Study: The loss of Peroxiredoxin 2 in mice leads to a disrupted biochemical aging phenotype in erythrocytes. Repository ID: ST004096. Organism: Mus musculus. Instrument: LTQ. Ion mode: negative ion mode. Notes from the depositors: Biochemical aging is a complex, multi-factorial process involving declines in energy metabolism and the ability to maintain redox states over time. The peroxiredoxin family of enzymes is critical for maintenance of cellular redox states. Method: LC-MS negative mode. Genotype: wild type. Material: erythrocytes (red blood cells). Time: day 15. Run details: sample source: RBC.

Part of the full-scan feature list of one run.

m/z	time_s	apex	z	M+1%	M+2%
668.4	346	3.4e3	-	-	-
723.4	346	7.2e3	-	-	-
391.4	346	6.6e3	-	-	-
823.2	346	6.0e3	-	-	-
817.6	346	5.9e3	-	-	-
323.3	346	4.9e3	-	-	-
797.6	346	4.2e3	-	-	-
641.6	346	3.1e3	-	-	-
264.3	346	2.9e3	-	-	-
728.4	346	2.5e3	-	-	-
392.8	347	1.1e4	-	-	-
693.1	347	8.8e3	-	-	-
358.5	347	7.9e3	-	-	-
870.5	347	7.1e3	-	-	-
398.9	347	6.2e3	-	-	-
203.2	347	5.7e3	-	-	-
780.9	347	5.5e3	-	-	-
668.0	347	5.3e3	-	-	-
496.7	347	3.6e3	-	-	-
734.6	347	2.3e3	-	-	-
747.4	347	1.2e4	-	-	-
659.7	347	1.1e4	-	-	-
510.7	347	9.8e3	-	-	-
676.2	347	6.7e3	-	-	-
467.3	347	5.3e3	-	-	-
544.4	347	4.8e3	-	-	-
707.9	347	4.8e3	-	-	-
237.2	347	4.6e3	-	-	-
234.3	347	3.2e3	-	-	-
287.3	347	3.0e3	-	-	-
506.4	348	1.2e4	-	-	-
794.4	348	1.0e4	1	73	-
497.8	348	8.2e3	-	-	-
556.2	348	7.8e3	1	48	-
300.4	348	7.2e3	-	-	-
424.5	348	6.5e3	-	-	-
114.2	348	6.3e3	-	-	-
677.6	348	6.1e3	-	-	-
902.7	348	4.8e3	-	-	-
305.3	348	4.6e3	-	-	-
223.2	348	4.1e3	-	-	-
592.8	348	3.4e3	-	-	-
535.3	348	2.7e3	-	-	-
809.3	348	5.7e3	-	-	-
202.3	348	4.8e3	-	-	-
224.2	348	4.1e3	-	-	-
209.1	348	3.9e3	-	-	-
265.3	348	3.1e3	-	-	-
338.4	348	2.8e3	-	-	-
803.6	349	8.2e3	-	-	-
647.6	349	6.7e3	-	-	-
497.3	349	5.9e3	-	-	-
653.3	349	5.3e3	-	-	-
750.5	349	5.2e3	-	-	-
654.6	349	5.2e3	-	-	-
357.1	349	4.5e3	-	-	-
540.7	349	3.7e3	-	-	-
736.4	349	2.8e3	-	-	-
322.7	349	2.6e3	-	-	-
456.8	349	2.6e3	-	-	-
187.2	349	1.2e4	-	-	-
884.1	349	9.9e3	-	-	-
830.4	349	9.3e3	-	-	-
383.4	349	7.8e3	-	-	-
496.3	349	5.4e3	-	-	-
658.8	349	5.4e3	-	-	-
196.2	349	4.8e3	-	-	-
275.1	349	4.6e3	-	-	-
843.2	349	4.5e3	-	-	-
571.3	349	3.0e3	-	-	-
140.3	349	2.9e3	-	-	-
216.3	349	2.8e3	-	-	-
574.6	349	2.6e3	-	-	-
263.2	349	2.2e3	-	-	-
558.2	349	9.2e3	-	-	-
393.7	349	7.2e3	-	-	-
666.8	349	6.6e3	-	-	-
837.2	349	6.1e3	-	-	-
701.8	349	4.7e3	-	-	-
667.6	349	4.6e3	-	-	-
387.5	349	3.3e3	-	-	-
361.4	349	3.3e3	-	-	-
526.4	349	3.2e3	-	-	-
823.2	350	7.5e3	-	-	-
676.7	350	7.4e3	-	-	-
328.6	350	6.3e3	-	-	-
192.2	350	4.2e3	-	-	-
616.6	350	4.1e3	-	-	-
304.4	350	3.6e3	-	-	-
244.1	350	3.2e3	-	-	-
854.1	350	2.9e3	-	-	-
687.7	350	1.9e3	-	-	-
634.6	350	1.1e4	-	-	-
593.9	350	9.8e3	-	-	-
211.2	350	8.4e3	-	-	-
449.4	350	4.0e3	-	-	-
601.5	350	3.7e3	-	-	-
878.5	350	3.4e3	-	-	-
536.7	350	3.4e3	-	-	-
272.5	350	3.3e3	-	-	-
